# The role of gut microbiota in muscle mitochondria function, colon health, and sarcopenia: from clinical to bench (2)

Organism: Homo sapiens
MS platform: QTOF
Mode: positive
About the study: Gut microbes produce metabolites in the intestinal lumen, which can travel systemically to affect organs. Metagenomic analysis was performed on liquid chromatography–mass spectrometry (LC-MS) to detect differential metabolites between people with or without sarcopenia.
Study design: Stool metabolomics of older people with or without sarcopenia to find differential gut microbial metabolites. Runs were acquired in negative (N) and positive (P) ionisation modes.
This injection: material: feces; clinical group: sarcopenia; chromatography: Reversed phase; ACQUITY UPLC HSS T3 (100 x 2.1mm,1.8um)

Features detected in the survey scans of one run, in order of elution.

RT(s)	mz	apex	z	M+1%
218	160.097	3.9e2	-	-
218	83.050	2.6e2	-	-
219	279.120	9.3e2	-	-
219	241.105	8.6e2	-	-
219	464.336	8.0e2	-	-
219	274.128	7.0e2	-	-
219	270.148	4.6e2	-	-
219	335.158	2.7e2	-	-
219	325.174	9.7e2	-	-
219	347.157	7.7e2	-	-
219	344.218	7.1e2	-	-
219	257.138	3.2e2	-	-
219	111.044	3.1e2	-	-
219	259.939	2.7e2	-	-
220	182.082	6.1e2	-	-
220	125.096	5.9e2	-	-
220	97.065	4.2e2	-	-
220	245.186	4.2e2	-	-
220	164.071	3.5e2	-	-
220	210.110	1.4e3	-	-
220	110.097	1.4e3	-	-
220	281.136	1.1e3	-	-
220	375.250	8.9e2	-	-
220	121.101	4.0e2	-	-
220	81.034	3.4e2	-	-
220	295.115	2.9e2	-	-
221	333.207	1.1e3	-	-
221	303.137	8.8e2	-	-
221	653.333	8.6e2	-	-
221	308.185	5.3e2	-	-
221	127.075	4.8e2	-	-
221	101.060	3.1e2	-	-
222	450.154	1.3e3	1	38
222	207.100	8.7e2	-	-
222	151.112	6.6e2	-	-
222	198.113	5.1e2	-	-
222	347.201	4.9e2	-	-
222	179.107	1.1e3	-	-
222	251.126	1.0e3	-	-
222	193.122	6.6e2	-	-
